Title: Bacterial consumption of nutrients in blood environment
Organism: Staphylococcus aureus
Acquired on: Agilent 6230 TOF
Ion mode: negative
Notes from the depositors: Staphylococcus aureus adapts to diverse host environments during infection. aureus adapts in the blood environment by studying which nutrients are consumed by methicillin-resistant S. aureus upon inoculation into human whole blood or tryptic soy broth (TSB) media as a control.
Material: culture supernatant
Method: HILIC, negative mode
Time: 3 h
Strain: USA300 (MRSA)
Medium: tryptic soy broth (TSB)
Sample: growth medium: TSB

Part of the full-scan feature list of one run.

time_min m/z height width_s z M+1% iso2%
14.95 288.859 7.6e3 58 - - -
14.99 298.905 6.3e3 23 - - -
15.04 296.978 7.7e3 9 - - -
15.05 90.134 1.2e4 11 - - -
15.07 137.007 6.2e3 11 - - -
15.10 210.960 2.8e4 34 - - -
15.10 1021.655 8.3e3 13 - - -
15.14 357.022 7.2e3 12 - - -
15.22 1037.999 6.5e3 5 - - -
15.25 154.892 7.2e3 9 - - -
15.35 210.931 1.9e4 9 - - -
15.35 90.133 1.2e4 14 - - -
15.35 167.835 1.0e4 119 - - -
15.37 269.130 8.3e3 73 - - -
15.37 252.985 6.7e3 21 - - -
15.37 137.004 6.3e3 14 - - -
15.39 195.810 2.6e4 139 - - -
15.39 315.833 1.4e4 138 - - -
15.40 358.926 1.4e4 145 - - -
15.40 171.831 1.0e4 119 - - -
15.40 253.828 6.4e3 83 - - -
15.42 172.830 4.2e4 119 - - -
15.42 238.858 2.1e4 119 - - -
15.42 239.829 7.4e3 61 - - -
15.42 212.963 7.1e3 36 - - -
15.44 210.967 2.8e4 9 - - -
15.44 187.860 2.2e4 111 - - -
15.44 209.833 1.5e4 143 - - -
15.45 170.832 5.4e4 118 - - -
15.45 168.835 3.6e4 118 - - -
15.45 197.807 3.2e4 139 - - -
15.45 158.845 2.6e4 121 - - -
15.45 174.827 2.2e4 115 - - -
15.45 166.832 1.3e4 140 - - -
15.45 240.855 1.2e4 117 - - -
15.45 298.903 7.8e3 20 - - -
15.45 213.879 7.4e3 118 - - -
15.45 252.982 6.2e3 11 - - -
15.45 1022.794 6.1e3 8 - - -
15.47 189.857 1.4e4 115 - - -
15.47 357.019 7.7e3 18 - - -
15.49 340.925 6.8e3 39 - - -
15.52 414.970 8.0e3 28 - - -
15.52 154.893 6.9e3 12 - - -
15.52 1038.005 6.2e3 10 - - -
15.54 137.007 6.2e3 18 - - -
15.57 364.918 9.5e3 9 - - -
15.62 298.891 7.1e3 7 - - -
15.64 204.969 1.3e4 16 - - -
15.64 154.972 1.3e4 28 - - -
15.64 230.899 1.1e4 492 - - -
15.64 288.859 9.6e3 376 - - -
15.64 153.973 9.1e3 30 - - -
15.65 129.975 2.7e4 15 - - -
15.65 103.974 1.3e4 26 - - -
15.67 235.031 7.9e3 62 - - -
15.67 286.027 7.7e3 20 - - -
15.69 111.866 9.5e3 13 - - -
15.69 1021.629 8.7e3 16 - - -
15.69 168.948 6.3e3 15 - - -
15.70 90.135 1.3e4 7 - - -
15.70 137.004 6.1e3 7 - - -
15.75 164.941 1.6e4 23 - - -
15.75 222.885 6.4e3 14 - - -
15.77 1037.994 7.6e3 25 - - -
15.79 357.026 8.2e3 25 - - -
15.79 291.942 6.4e3 91 - - -
15.80 286.861 9.8e3 467 - - -
15.82 298.898 6.2e3 8 - - -
15.85 154.894 8.8e3 25 - - -
15.90 374.920 1.1e4 77 - - -
15.92 1035.822 6.1e3 10 - - -
15.94 246.926 1.2e4 104 - - -
15.95 134.865 1.9e4 8 - - -
15.95 340.925 7.6e3 66 - - -
15.97 296.902 1.0e4 42 - - -
15.97 155.868 6.3e3 42 - - -
15.97 212.965 6.3e3 14 - - -
15.99 315.834 6.5e3 82 - - -
16.00 134.868 1.8e4 6 - - -
16.02 236.960 1.3e4 155 - - -
16.04 1037.997 7.8e3 70 - - -
16.07 414.970 8.2e3 27 - - -
16.10 1021.610 8.6e3 8 - - -
16.14 90.135 1.2e4 12 - - -
16.24 1021.651 7.9e3 10 - - -
16.25 296.904 1.1e4 45 - - -
16.29 164.937 1.2e4 27 - - -
16.29 111.866 9.4e3 31 - - -
16.35 298.896 7.0e3 21 - - -
16.39 90.134 1.1e4 11 - - -
16.49 137.007 6.3e3 42 - - -
16.50 154.893 8.3e3 22 - - -
16.60 90.137 1.2e4 11 - - -
16.64 1021.628 8.4e3 9 - - -
16.69 154.890 8.7e3 21 - - -
16.72 357.017 8.4e3 33 - - -
16.74 239.827 6.3e3 26 - - -
16.75 137.009 6.6e3 8 - - -
16.79 222.878 7.0e3 22 - - -
16.84 90.134 1.2e4 13 - - -
16.84 164.934 9.4e3 14 - - -
16.87 348.927 6.6e3 59 - - -
16.92 1021.639 8.5e3 12 - - -
16.95 235.032 6.9e3 421 - - -
16.97 237.954 8.2e3 31 - - -
16.99 296.904 9.4e3 35 - - -
16.99 357.010 7.4e3 8 - - -
17.02 154.894 7.9e3 10 - - -
17.04 154.888 8.7e3 62 - - -
17.09 111.868 9.2e3 15 - - -
17.14 239.830 7.6e3 174 - - -
17.24 240.954 9.3e3 61 - - -
17.27 296.901 9.4e3 60 - - -
17.27 1021.641 8.8e3 10 - - -
17.29 1038.006 6.6e3 14 - - -
17.34 90.139 1.2e4 9 - - -
17.44 1021.629 8.2e3 16 - - -
17.47 241.824 8.0e3 153 - - -
17.49 222.877 6.1e3 12 - - -
17.57 90.135 1.2e4 14 - - -
17.59 1021.646 8.3e3 7 - - -
17.94 237.953 8.6e3 63 - - -
18.00 1037.994 7.5e3 46 - - -
18.05 1038.004 6.8e3 9 - - -
18.07 1021.636 8.8e3 8 - - -
18.09 357.013 8.3e3 76 - - -
18.18 111.869 9.2e3 16 - - -
18.20 275.036 6.9e3 15 - - -
18.28 1021.633 9.0e3 14 - - -
18.33 296.899 9.3e3 7 - - -
18.45 246.926 6.9e3 70 - - -
18.48 172.862 1.2e4 365 - - -
18.50 91.563 7.5e3 13 - - -
18.58 1022.793 6.1e3 7 - - -
18.60 1037.999 7.2e3 73 - - -
18.62 192.941 9.3e3 15 - - -
18.68 239.828 6.1e3 8 - - -
18.70 154.890 6.9e3 9 - - -
18.72 296.903 9.1e3 36 - - -
18.73 212.842 6.4e3 50 - - -
18.75 1021.637 7.9e3 7 - - -
18.87 240.954 8.3e3 105 - - -
18.95 239.828 6.3e3 9 - - -
19.12 1021.629 9.0e3 16 - - -
19.13 239.830 7.1e3 32 - - -
19.15 137.007 6.3e3 19 - - -
19.20 222.873 6.2e3 37 - - -
19.23 90.141 1.2e4 6 - - -
19.23 296.903 9.4e3 32 - - -
19.32 272.954 6.6e3 208 - - -
19.33 357.011 6.4e3 12 - - -
19.42 154.886 9.4e3 91 - - -
19.45 103.973 6.5e3 106 - - -
19.47 212.843 6.6e3 160 - - -
19.48 236.960 1.3e4 93 - - -
19.55 222.872 6.4e3 9 - - -
19.58 192.939 1.0e4 257 - - -
19.58 296.900 9.5e3 17 - - -
19.58 1021.619 9.2e3 14 - - -
19.58 111.864 9.0e3 12 - - -
19.63 1037.997 6.9e3 34 - - -
19.68 1022.791 6.3e3 11 - - -
19.75 296.904 8.3e3 10 - - -
19.77 366.918 6.3e3 21 - - -
19.80 90.134 1.2e4 18 - - -
19.93 239.828 6.3e3 22 - - -
20.00 239.831 6.3e3 7 - - -
20.05 211.931 7.0e3 251 - - -
20.08 296.905 8.6e3 17 - - -
20.17 164.925 6.1e3 6 - - -
20.23 296.901 7.9e3 14 - - -
20.27 222.873 6.6e3 33 - - -
20.32 164.921 6.1e3 9 - - -
20.42 1022.783 6.4e3 8 - - -
20.45 365.032 7.2e3 587 - - -
20.48 296.907 7.9e3 13 - - -
20.53 272.953 7.4e3 257 - - -
20.65 211.931 6.6e3 17 - - -
20.67 239.828 7.0e3 62 - - -
20.67 240.953 6.6e3 49 - - -
20.88 1022.787 6.5e3 17 - - -
20.90 154.890 7.6e3 8 - - -
20.95 90.132 1.1e4 13 - - -
21.03 1021.632 8.8e3 13 - - -
21.08 489.018 6.4e3 25 - - -
21.10 296.906 8.4e3 23 - - -
21.10 240.953 7.0e3 67 - - -
21.12 296.897 8.8e3 8 - - -
21.15 222.873 6.3e3 31 - - -
21.17 164.922 6.6e3 10 - - -
21.23 289.947 6.7e3 66 - - -
21.25 296.902 8.2e3 5 - - -
21.30 90.135 1.2e4 30 - - -
21.35 154.886 8.7e3 53 - - -
21.38 357.007 9.0e3 204 - - -
21.42 90.128 1.1e4 7 - - -
21.42 366.920 7.2e3 98 - - -
21.52 154.885 9.1e3 19 - - -
21.55 1021.645 7.9e3 5 - - -
21.63 296.905 7.8e3 7 - - -
21.67 357.005 8.8e3 76 - - -
21.80 270.799 7.9e3 429 - - -
21.80 489.018 6.1e3 17 - - -
21.82 1021.611 8.3e3 10 - - -
21.85 296.906 7.8e3 16 - - -
21.88 111.865 9.5e3 18 - - -
21.88 1021.646 8.4e3 28 - - -
21.92 1035.767 6.4e3 6 - - -
21.93 154.885 9.0e3 7 - - -
21.97 222.873 6.4e3 41 - - -
22.07 154.886 8.7e3 28 - - -
22.08 264.933 7.2e3 8 - - -
22.08 212.928 6.1e3 53 - - -
22.10 289.947 6.3e3 32 - - -
22.18 489.015 6.6e3 92 - - -
22.21 296.902 8.4e3 20 - - -
22.21 164.919 7.3e3 42 - - -
22.26 296.908 6.9e3 12 - - -
22.31 90.137 1.1e4 13 - - -
22.33 164.922 6.9e3 11 - - -
22.41 164.919 6.2e3 26 - - -
22.51 111.863 9.2e3 11 - - -
22.51 164.925 6.8e3 9 - - -
22.53 289.947 6.1e3 69 - - -
22.63 366.920 8.8e3 117 - - -
22.66 1022.780 6.4e3 6 - - -
22.71 90.133 1.2e4 19 - - -
22.71 154.884 9.3e3 26 - - -
22.73 111.864 9.1e3 11 - - -
22.75 298.893 6.5e3 43 - - -
22.78 489.023 6.3e3 16 - - -
22.83 1037.987 6.8e3 10 - - -
22.85 296.903 8.4e3 17 - - -
22.93 164.920 6.6e3 61 - - -
22.96 1021.634 8.7e3 10 - - -
23.01 240.953 7.0e3 81 - - -
23.11 357.005 8.0e3 43 - - -
23.15 1021.653 8.4e3 14 - - -
23.18 211.931 7.2e3 161 - - -
23.25 296.902 7.4e3 6 - - -
23.28 111.866 9.5e3 11 - - -
23.35 90.137 1.2e4 45 - - -
23.35 357.003 8.0e3 8 - - -
23.36 296.904 9.1e3 38 - - -
23.38 90.131 1.2e4 14 - - -
23.41 1022.794 7.3e3 29 - - -
23.46 346.817 6.5e3 575 - - -
23.58 315.833 6.3e3 175 - - -
23.68 240.954 6.5e3 10 - - -
23.76 489.022 6.4e3 6 - - -
